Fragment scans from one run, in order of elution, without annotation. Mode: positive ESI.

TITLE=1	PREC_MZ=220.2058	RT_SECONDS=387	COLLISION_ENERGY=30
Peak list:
> (220.2055,100)
> (207.8395,9)
> (198.1874,10)
> (197.0168,13)
> (191.8235,8)
> (185.0529,9)
> (161.8383,8)

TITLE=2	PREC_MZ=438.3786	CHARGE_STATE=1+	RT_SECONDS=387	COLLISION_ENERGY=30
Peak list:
> (428.2462,39)
> (302.8008,100)
> (302.7801,75)
> (273.2267,36)
> (260.8830,38)
> (188.9204,34)
> (133.0860,89)
> (89.0601,80)
> (55.0375,39)

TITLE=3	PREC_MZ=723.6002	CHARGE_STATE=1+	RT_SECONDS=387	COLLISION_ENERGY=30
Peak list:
> (723.5986,100)
> (702.0389,11)
> (404.8840,11)
> (302.7871,44)

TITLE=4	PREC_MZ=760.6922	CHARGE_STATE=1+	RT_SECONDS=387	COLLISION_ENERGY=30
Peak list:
> (566.7265,27)
> (424.7315,28)
> (384.3250,63)
> (383.0031,25)
> (302.7939,41)
> (214.7632,100)
> (109.0536,26)
> (105.0842,27)
> (104.0282,25)
> (89.0600,84)
> (82.0121,24)
> (74.0485,25)
> (55.0120,22)

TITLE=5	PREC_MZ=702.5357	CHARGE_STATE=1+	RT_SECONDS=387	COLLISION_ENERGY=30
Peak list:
> (672.6662,16)
> (464.1403,11)
> (402.3546,12)
> (401.3515,15)
> (385.3283,100)
> (384.3258,56)
> (305.8594,10)
> (304.2695,10)
> (302.7931,50)
> (196.0949,10)
> (190.7884,10)
> (133.0856,40)
> (89.0600,67)
> (65.9387,11)
> (62.0110,9)

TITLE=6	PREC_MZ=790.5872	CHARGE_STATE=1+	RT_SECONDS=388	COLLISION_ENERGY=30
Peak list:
> (617.0428,18)
> (582.0848,17)
> (477.7429,20)
> (355.0500,19)
> (350.0475,14)
> (302.8008,29)
> (302.7834,32)
> (286.9574,16)
> (211.8704,100)
> (211.8579,28)
> (203.2159,15)
> (133.0855,28)
> (89.0600,56)
> (62.0363,20)

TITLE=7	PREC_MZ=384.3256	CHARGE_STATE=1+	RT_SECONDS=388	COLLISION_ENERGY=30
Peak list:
> (327.2090,28)
> (312.0491,27)
> (302.7966,100)
> (196.8605,27)
> (161.1825,24)
> (118.1254,28)
> (105.0701,28)
> (79.8771,25)
> (71.0484,27)

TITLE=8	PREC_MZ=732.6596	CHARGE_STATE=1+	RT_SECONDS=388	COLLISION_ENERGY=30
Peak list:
> (384.3250,88)
> (325.0569,45)
> (302.7943,67)
> (294.8301,54)
> (272.0094,40)
> (199.0481,37)
> (147.9608,40)
> (133.0858,69)
> (111.8879,34)
> (89.0600,100)
> (84.9536,37)
> (82.0659,32)
> (62.0530,40)

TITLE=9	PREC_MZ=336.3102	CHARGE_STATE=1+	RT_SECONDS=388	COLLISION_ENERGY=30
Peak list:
> (302.7946,100)
> (130.9056,23)
> (126.1024,22)
> (63.9699,22)

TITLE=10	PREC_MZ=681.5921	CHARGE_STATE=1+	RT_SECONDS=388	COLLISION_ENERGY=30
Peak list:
> (520.2405,35)
> (436.9746,34)
> (409.1796,44)
> (384.3252,76)
> (381.8307,38)
> (381.3832,99)
> (323.9872,36)
> (214.8801,100)
> (177.9268,47)
> (166.8955,38)
> (115.8566,33)
> (105.0699,67)
> (65.9031,34)

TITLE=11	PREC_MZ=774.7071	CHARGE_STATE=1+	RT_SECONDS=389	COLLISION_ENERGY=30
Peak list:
> (701.7237,15)
> (599.7303,8)
> (554.5065,7)
> (511.6561,10)
> (384.3260,16)
> (302.7997,23)
> (302.7793,13)
> (187.2204,7)
> (74.0969,100)

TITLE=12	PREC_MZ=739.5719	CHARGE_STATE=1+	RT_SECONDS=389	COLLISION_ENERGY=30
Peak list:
> (719.7251,85)
> (671.7441,86)
> (643.1048,74)
> (434.4172,67)
> (323.7936,76)
> (302.7836,100)
> (108.8716,72)
> (63.0502,66)

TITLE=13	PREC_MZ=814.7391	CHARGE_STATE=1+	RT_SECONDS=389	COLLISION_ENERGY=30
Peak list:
> (510.1637,20)
> (229.1916,19)
> (216.9810,22)
> (213.8989,86)
> (133.9263,18)
> (120.9725,19)
> (117.0972,21)
> (114.1279,100)
> (86.8806,23)

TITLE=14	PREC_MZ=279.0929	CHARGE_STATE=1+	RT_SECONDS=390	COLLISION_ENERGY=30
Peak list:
> (279.0930,100)
> (264.2316,7)
> (161.9965,6)
> (149.0231,14)
> (141.1514,5)
> (77.9060,5)
> (62.0551,6)

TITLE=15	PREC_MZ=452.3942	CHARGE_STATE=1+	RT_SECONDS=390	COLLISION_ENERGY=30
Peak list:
> (435.7371,26)
> (356.9589,29)
> (302.7990,100)
> (257.2432,24)
> (237.8392,26)
> (222.0235,27)
> (133.0857,44)
> (89.0600,58)
> (60.9183,26)
> (51.9732,23)
> (50.9615,23)

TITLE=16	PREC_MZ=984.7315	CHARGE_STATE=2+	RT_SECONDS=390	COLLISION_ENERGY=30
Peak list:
> (1818.7690,28)
> (1715.7255,28)
> (1513.7308,27)
> (1138.8280,27)
> (904.5042,34)
> (730.8445,24)
> (700.9526,31)
> (586.0986,27)
> (381.6969,28)
> (302.7954,100)
> (209.7506,25)
> (165.1524,21)
> (149.4012,20)
> (147.4769,23)

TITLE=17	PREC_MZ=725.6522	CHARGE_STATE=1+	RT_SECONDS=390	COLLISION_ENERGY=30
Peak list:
> (607.6295,27)
> (545.3951,22)
> (485.4186,25)
> (384.3246,100)
> (355.2995,37)
> (321.2568,23)
> (286.1272,26)
> (279.8439,24)
> (132.0201,22)
> (117.9700,19)
> (117.8517,19)
> (71.0098,22)

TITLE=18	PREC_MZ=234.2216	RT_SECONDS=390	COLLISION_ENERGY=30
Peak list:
> (234.2211,100)
> (188.0917,27)
> (150.9101,22)
> (73.0289,22)

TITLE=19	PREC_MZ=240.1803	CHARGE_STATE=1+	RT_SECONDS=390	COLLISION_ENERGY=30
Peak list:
> (217.0394,61)
> (195.1221,93)
> (194.9249,41)
> (168.8076,44)
> (144.0741,45)
> (133.0860,78)
> (89.0600,100)
> (73.0290,73)
> (54.0261,43)

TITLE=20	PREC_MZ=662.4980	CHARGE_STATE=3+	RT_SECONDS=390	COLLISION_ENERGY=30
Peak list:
> (1719.5227,11)
> (1490.5741,10)
> (1316.3655,10)
> (1099.9756,10)
> (1075.5448,9)
> (753.9940,8)
> (737.7112,9)
> (697.8738,10)
> (464.7915,8)
> (309.1895,9)
> (302.7909,27)
> (238.1662,8)
> (217.0747,9)
> (210.7272,100)
> (210.7169,18)
> (170.3862,8)
> (150.9261,8)
> (146.0858,7)

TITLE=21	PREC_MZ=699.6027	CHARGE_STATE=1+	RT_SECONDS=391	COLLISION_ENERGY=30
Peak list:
> (593.0632,27)
> (582.8287,25)
> (400.3201,36)
> (384.3251,68)
> (306.7500,28)
> (302.7947,100)
> (203.0299,25)
> (81.8949,23)
> (81.0959,23)

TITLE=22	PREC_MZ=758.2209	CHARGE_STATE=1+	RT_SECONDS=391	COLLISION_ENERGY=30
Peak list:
> (701.0706,67)
> (629.8792,57)
> (603.6321,61)
> (494.3586,61)
> (438.9442,63)
> (386.3472,57)
> (299.0612,100)
> (124.0128,61)
> (55.9655,49)

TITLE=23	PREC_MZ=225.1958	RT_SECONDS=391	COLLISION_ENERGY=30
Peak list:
> (225.1956,100)
> (207.8122,18)
> (205.9541,22)
> (174.2204,19)
> (100.1122,34)

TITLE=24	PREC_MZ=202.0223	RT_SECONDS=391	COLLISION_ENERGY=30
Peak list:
> (202.0223,29)
> (179.0063,100)
> (167.1063,42)
> (149.0956,12)
> (133.9670,9)
> (90.8676,9)

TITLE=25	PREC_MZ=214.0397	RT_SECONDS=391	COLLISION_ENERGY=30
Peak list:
> (214.0394,30)
> (191.0236,100)
> (164.1580,11)
> (139.0909,9)
> (115.8826,9)
> (84.9520,9)
> (61.9812,10)

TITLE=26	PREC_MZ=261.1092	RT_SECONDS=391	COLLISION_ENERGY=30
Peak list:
> (261.1098,100)
> (235.0926,27)
> (146.0949,31)
> (119.9737,27)
> (65.9431,34)
> (60.9962,31)

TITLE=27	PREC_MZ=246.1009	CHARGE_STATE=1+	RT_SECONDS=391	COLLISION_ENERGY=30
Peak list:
> (213.1114,100)
> (191.9424,25)
> (84.9600,63)
> (62.0070,27)
> (50.0587,24)

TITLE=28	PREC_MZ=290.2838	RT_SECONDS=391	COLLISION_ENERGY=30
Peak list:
> (290.2836,100)
> (251.0786,11)
> (213.1168,15)
> (213.0937,13)
> (139.1093,11)
> (121.8843,12)
> (104.8556,12)
> (62.9374,11)

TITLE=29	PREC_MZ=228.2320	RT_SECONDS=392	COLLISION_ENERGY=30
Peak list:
> (228.2320,100)
> (215.0116,28)
> (214.9985,35)
> (205.0391,27)
> (149.0598,26)
> (148.1415,15)
> (84.9602,16)

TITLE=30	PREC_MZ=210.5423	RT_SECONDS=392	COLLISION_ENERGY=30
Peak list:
> (151.0461,41)
> (149.0595,100)
> (147.0505,46)
> (128.0189,71)
> (107.0702,55)
> (87.0443,76)
> (59.9462,42)
> (54.9260,41)

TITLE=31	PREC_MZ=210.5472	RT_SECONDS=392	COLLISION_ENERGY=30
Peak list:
> (149.0596,100)
> (131.0704,42)
> (128.0192,59)
> (106.8576,34)
> (87.0444,73)
> (73.9490,34)
> (56.9666,33)
> (53.9955,37)

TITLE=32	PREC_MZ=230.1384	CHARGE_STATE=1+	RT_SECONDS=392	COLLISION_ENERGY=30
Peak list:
> (212.9709,58)
> (195.1376,100)
> (195.1006,55)
> (190.0877,66)
> (147.0503,70)
> (133.1615,63)
> (84.0528,63)
> (56.0116,55)

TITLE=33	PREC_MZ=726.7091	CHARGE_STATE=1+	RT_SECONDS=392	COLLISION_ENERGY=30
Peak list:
> (725.1812,23)
> (705.1133,25)
> (695.9440,24)
> (593.6547,28)
> (577.6812,25)
> (576.0244,24)
> (528.9460,26)
> (486.8951,24)
> (474.1970,27)
> (385.3280,28)
> (384.3246,34)
> (381.3842,61)
> (367.2722,23)
> (365.7975,24)
> (302.7935,100)
> (239.2155,25)
> (85.0319,23)
> (68.9168,23)

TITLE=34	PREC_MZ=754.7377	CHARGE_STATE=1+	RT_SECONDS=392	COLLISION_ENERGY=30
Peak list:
> (649.6904,11)
> (645.6306,9)
> (618.9387,9)
> (517.8376,10)
> (388.7161,8)
> (381.3812,11)
> (338.2088,8)
> (302.7861,25)
> (291.8176,8)
> (273.2188,8)
> (258.0562,9)
> (210.7838,100)
> (95.9938,9)
> (65.0792,9)
> (62.0823,13)

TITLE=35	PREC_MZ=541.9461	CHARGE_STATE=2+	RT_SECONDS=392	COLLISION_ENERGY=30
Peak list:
> (946.8307,49)
> (866.5637,48)
> (736.9247,49)
> (505.5936,38)
> (466.7784,35)
> (380.9953,43)
> (305.2260,34)
> (302.7835,40)
> (297.3130,35)
> (213.7925,94)
> (213.7800,100)
> (187.4130,34)
> (159.6703,37)
> (149.9309,36)
> (133.0857,47)
> (111.4773,39)
> (89.3511,36)
> (89.0600,42)

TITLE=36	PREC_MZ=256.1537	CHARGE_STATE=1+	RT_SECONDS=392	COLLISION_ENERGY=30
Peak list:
> (233.0536,70)
> (213.7668,88)
> (89.0601,100)

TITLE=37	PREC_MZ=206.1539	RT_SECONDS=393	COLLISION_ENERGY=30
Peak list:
> (206.1537,100)
> (122.9735,7)
> (104.9622,8)
> (62.0342,7)

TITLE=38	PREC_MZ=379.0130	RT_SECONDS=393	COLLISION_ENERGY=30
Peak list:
> (295.7230,25)
> (214.6487,100)
> (172.3332,24)
> (100.7378,24)
> (78.0228,24)
> (76.7259,25)
> (70.1321,29)
> (64.5073,24)
> (61.1101,23)
> (50.3543,21)

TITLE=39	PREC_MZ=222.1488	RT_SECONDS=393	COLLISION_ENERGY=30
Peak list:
> (222.1486,100)
> (156.0011,29)
> (148.8936,32)
> (133.0461,27)
> (62.0357,31)

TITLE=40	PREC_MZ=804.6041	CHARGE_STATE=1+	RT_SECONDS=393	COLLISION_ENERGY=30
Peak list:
> (589.4882,54)
> (570.7663,60)
> (462.0381,53)
> (386.1073,54)
> (302.7959,100)
> (283.3131,57)
> (283.1354,58)
> (226.0677,63)
> (181.7946,49)
> (134.0690,60)
> (133.0857,67)
> (120.8455,52)
> (95.9728,51)
> (89.0600,88)
> (57.9836,59)

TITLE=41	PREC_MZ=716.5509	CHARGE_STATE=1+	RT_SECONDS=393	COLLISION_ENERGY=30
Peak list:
> (697.1897,34)
> (676.4703,30)
> (645.2249,29)
> (501.5681,32)
> (470.3275,29)
> (448.9207,29)
> (392.6555,28)
> (302.7970,35)
> (279.3149,28)
> (154.1290,26)
> (133.0858,64)
> (95.1189,27)
> (89.0599,100)

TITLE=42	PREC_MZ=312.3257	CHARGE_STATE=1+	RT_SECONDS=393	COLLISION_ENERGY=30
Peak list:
> (312.3258,100)
> (302.7879,32)
> (302.3302,14)
> (277.8384,15)
> (244.9253,13)
> (242.2354,12)
> (164.1992,13)
> (82.9681,11)
> (79.9172,16)
> (62.0420,22)

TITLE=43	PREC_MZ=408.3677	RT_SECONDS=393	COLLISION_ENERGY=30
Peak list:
> (302.7843,94)
> (149.0801,86)
> (136.9978,91)
> (124.8401,96)
> (113.0867,100)
> (70.0712,91)
> (58.0593,91)

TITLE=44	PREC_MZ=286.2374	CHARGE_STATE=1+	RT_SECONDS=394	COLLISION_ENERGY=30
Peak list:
> (214.8558,100)
> (166.7808,35)
> (156.3395,35)
> (133.4219,34)
> (87.7862,36)
> (61.9840,49)
> (59.8594,29)
> (54.2170,31)
> (51.1896,30)

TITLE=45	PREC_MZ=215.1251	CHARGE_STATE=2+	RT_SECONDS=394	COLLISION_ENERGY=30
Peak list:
> (428.4079,11)
> (407.9545,9)
> (343.0896,9)
> (330.5415,11)
> (302.7939,13)
> (295.5617,10)
> (215.1251,100)
> (155.1062,11)
> (143.9786,9)
> (137.7600,9)
> (128.3674,9)
> (125.6170,10)
> (113.0455,10)
> (112.6901,10)
> (101.7530,9)
> (83.3700,10)
> (65.3677,9)
> (60.1470,10)

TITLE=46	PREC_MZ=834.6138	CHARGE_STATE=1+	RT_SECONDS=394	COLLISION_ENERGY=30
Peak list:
> (560.2563,45)
> (427.8959,44)
> (358.7675,40)
> (285.9164,41)
> (249.7670,38)
> (242.9796,47)
> (180.8638,37)
> (180.1673,37)
> (156.9025,39)
> (133.0859,42)
> (100.9750,38)
> (89.0599,100)
> (83.9309,39)
> (61.9899,38)

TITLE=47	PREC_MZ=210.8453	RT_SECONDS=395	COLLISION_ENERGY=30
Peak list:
> (151.0748,27)
> (151.0347,30)
> (149.0594,100)
> (147.0499,46)
> (128.0191,95)
> (125.9446,27)
> (123.0804,40)
> (116.8590,25)
> (108.1332,26)
> (105.0034,26)
> (67.9726,25)
> (53.0102,25)

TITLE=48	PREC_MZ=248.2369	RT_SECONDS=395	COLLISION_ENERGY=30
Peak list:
> (248.2364,100)
> (213.9568,22)
> (208.2553,18)
> (77.9482,20)

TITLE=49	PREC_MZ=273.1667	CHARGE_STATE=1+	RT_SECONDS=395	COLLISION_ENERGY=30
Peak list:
> (273.1666,100)
> (266.9887,15)
> (223.2532,14)
> (193.0666,13)
> (188.7743,13)
> (163.1004,16)
> (134.8221,16)

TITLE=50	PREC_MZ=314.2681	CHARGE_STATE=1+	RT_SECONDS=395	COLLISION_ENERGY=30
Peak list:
> (302.7870,100)
> (214.8018,69)
> (194.0483,64)
> (59.8980,72)
> (58.0900,63)

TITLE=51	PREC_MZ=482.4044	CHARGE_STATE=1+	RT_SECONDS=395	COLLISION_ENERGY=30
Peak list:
> (470.4344,28)
> (384.7422,29)
> (363.0983,29)
> (341.3837,28)
> (302.8039,28)
> (302.7866,80)
> (234.1464,28)
> (133.0858,100)
> (108.9787,32)
> (95.1236,27)
> (89.0600,95)
> (62.0863,32)

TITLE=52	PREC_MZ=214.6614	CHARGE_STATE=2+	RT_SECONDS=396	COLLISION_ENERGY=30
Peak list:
> (302.7875,39)
> (245.0060,30)
> (222.3146,33)
> (218.0248,28)
> (214.6634,100)
> (141.8954,29)
> (85.9015,27)
> (80.7578,29)
> (80.0521,30)
> (79.6335,31)
> (74.0935,32)
> (71.5610,28)
> (69.6457,40)
> (50.1723,32)

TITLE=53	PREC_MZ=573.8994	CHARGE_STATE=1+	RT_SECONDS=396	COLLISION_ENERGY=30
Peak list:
> (566.6834,30)
> (424.4604,34)
> (302.8067,33)
> (302.7887,100)
> (300.2188,27)
> (259.7272,30)
> (244.0979,31)
> (180.1579,26)
> (159.1421,25)
> (94.1046,25)

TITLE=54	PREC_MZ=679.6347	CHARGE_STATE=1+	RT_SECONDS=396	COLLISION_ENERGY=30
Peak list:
> (468.2729,35)
> (444.0236,28)
> (397.3769,61)
> (381.3826,31)
> (335.0852,30)
> (214.9523,100)
> (176.9342,25)
> (132.0141,25)
> (100.1122,34)
> (100.0100,27)

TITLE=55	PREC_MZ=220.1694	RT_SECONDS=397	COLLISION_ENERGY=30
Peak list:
> (220.1692,100)
> (215.1502,15)
> (215.1383,15)
> (92.8965,7)
> (57.0788,7)

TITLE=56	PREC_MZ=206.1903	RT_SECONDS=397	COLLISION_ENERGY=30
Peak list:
> (206.1900,100)
> (193.9660,10)
> (188.1073,13)
> (183.0376,13)

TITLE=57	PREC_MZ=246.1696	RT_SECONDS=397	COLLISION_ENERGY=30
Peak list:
> (229.1404,32)
> (214.7668,100)
> (151.1111,37)
> (134.9608,26)
> (114.9370,26)
> (84.9601,37)

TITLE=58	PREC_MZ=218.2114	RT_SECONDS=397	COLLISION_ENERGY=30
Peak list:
> (218.2110,100)
> (195.1373,14)
> (151.0751,45)
> (116.9068,15)
> (96.0288,13)

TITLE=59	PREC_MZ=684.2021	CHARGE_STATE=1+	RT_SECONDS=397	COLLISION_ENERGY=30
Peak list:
> (526.4509,37)
> (443.0663,36)
> (397.2984,32)
> (385.3279,100)
> (384.3234,46)
> (380.3133,37)
> (359.0270,53)
> (302.7966,50)
> (187.9359,29)
> (109.0059,31)
> (97.1294,29)

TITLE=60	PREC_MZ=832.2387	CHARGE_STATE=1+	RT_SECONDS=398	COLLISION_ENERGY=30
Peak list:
> (827.8690,93)
> (789.0972,86)
> (630.8336,88)
> (606.3085,89)
> (528.3339,85)
> (516.1169,75)
> (429.4363,99)
> (351.0091,85)
> (303.7655,79)
> (302.7850,100)
> (239.2181,74)
> (237.0226,73)
> (196.9023,80)
> (179.1962,68)
> (64.0659,76)

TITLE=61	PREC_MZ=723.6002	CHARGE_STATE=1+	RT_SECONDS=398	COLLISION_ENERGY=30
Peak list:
> (723.5992,100)
> (700.8501,4)
> (635.9349,3)
> (377.8124,3)
> (357.1530,3)
> (331.7957,3)
> (302.7835,5)
> (297.0633,2)
> (279.2250,2)
> (251.2242,3)
> (107.8964,2)
> (105.9964,2)

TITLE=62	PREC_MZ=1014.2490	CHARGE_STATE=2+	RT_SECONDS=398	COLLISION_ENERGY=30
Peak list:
> (2015.8129,59)
> (1633.8530,63)
> (1034.1111,51)
> (969.0435,46)
> (937.7282,48)
> (746.9998,50)
> (686.9457,44)
> (575.6298,48)
> (399.0169,55)
> (303.8184,51)
> (302.7950,83)
> (252.3057,58)
> (217.9918,47)
> (214.6626,100)
> (214.6524,67)
> (162.7559,44)
> (161.0023,43)

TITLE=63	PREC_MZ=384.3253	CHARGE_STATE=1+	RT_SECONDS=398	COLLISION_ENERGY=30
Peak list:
> (384.3256,57)
> (302.8053,63)
> (302.7852,100)
> (301.2263,30)
> (214.7535,30)
> (208.1847,30)
> (198.0082,29)
> (131.0855,48)
> (110.9377,27)
> (105.0700,58)
> (88.8835,29)
> (81.9586,31)

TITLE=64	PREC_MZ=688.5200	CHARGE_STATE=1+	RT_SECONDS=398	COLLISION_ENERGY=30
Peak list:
> (649.8113,22)
> (586.4445,22)
> (586.1252,30)
> (524.7598,22)
> (302.7933,100)
> (292.3363,24)
> (276.8476,23)
> (156.1376,25)
> (133.0855,35)
> (115.9017,20)
> (89.0599,55)

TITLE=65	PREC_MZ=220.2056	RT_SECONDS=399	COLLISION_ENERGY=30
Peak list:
> (220.2054,100)
> (61.9806,10)

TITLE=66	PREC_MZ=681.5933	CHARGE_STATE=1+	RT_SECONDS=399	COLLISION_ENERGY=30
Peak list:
> (645.6280,22)
> (384.3250,2)
> (381.3831,100)
> (364.3567,23)
> (302.7937,3)
> (105.0700,5)
> (100.1123,26)

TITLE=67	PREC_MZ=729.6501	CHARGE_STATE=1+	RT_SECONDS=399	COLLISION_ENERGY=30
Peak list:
> (461.0753,21)
> (403.8706,20)
> (377.1081,21)
> (340.0289,20)
> (280.7597,24)
> (214.0633,100)
> (210.9598,22)
> (67.9404,19)
> (61.9931,20)
> (57.9787,19)

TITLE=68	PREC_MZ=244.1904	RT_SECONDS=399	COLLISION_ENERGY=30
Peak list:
> (221.0530,63)
> (221.0339,62)
> (209.1531,100)
> (191.9312,57)
> (159.9058,60)
> (60.9770,47)

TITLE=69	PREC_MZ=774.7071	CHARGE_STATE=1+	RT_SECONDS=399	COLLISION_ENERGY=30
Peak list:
> (736.5628,7)
> (701.3149,12)
> (406.2023,8)
> (384.3251,24)
> (302.7978,26)
> (302.7778,14)
> (137.0259,7)
> (126.9636,7)
> (74.0970,100)
> (72.0584,8)

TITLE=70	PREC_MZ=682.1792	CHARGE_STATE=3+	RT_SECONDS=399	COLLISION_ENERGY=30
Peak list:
> (1393.2596,2)
> (859.7551,2)
> (714.7515,2)
> (700.1328,2)
> (648.0164,2)
> (646.6315,68)
> (646.5699,3)
> (645.6905,4)
> (645.6279,100)
> (384.3243,5)
> (382.3871,18)
> (381.3832,77)
> (365.3594,6)
> (364.3569,23)
> (339.1516,2)
> (302.7941,5)
> (214.6638,6)
> (214.6524,4)

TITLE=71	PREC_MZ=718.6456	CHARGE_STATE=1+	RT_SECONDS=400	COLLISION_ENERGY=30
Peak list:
> (702.4282,86)
> (610.6738,48)
> (590.5427,54)
> (582.9591,44)
> (576.2862,51)
> (386.8655,47)
> (384.3258,59)
> (333.8241,45)
> (317.3773,46)
> (302.8032,92)
> (302.7840,100)
> (292.0921,45)
> (279.7123,45)
> (228.7641,41)
> (154.0505,45)
> (93.8697,40)
> (79.1123,40)

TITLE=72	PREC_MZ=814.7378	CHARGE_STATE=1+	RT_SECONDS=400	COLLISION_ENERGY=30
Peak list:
> (642.6405,47)
> (561.5049,46)
> (534.7834,40)
> (302.7913,72)
> (234.0645,38)
> (155.8768,47)
> (114.1278,100)

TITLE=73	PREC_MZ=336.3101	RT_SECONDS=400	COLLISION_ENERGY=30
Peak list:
> (302.7884,100)
> (255.1214,63)
> (246.2213,63)
> (171.2070,73)
> (152.9971,65)
> (135.8762,65)
> (81.9390,64)
> (78.0228,69)

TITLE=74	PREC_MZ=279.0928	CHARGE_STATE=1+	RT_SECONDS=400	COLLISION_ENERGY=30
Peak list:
> (279.0930,100)
> (219.0567,7)
> (211.2696,11)
> (199.0597,7)
> (149.0231,12)
> (119.9956,7)
> (78.9632,6)
> (62.0563,7)

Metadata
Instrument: Thermo Q Exactive HF-X Orbitrap
Preparation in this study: Cells treated 24 h, MTBE/methanol lipid extraction with SPLASH LIPIDOMIX internal standard; reversed phase C30 LC, Q Exactive HF-X, polarity switching, MS 200-1400 m/z.
Sample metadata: run type: pooled QC; method: data-dependent MS2, positive mode; chromatography: Reversed phase; Thermo Accucore C30 (150 x 2.1mm,2.6um); material: Hep3B Cells
Data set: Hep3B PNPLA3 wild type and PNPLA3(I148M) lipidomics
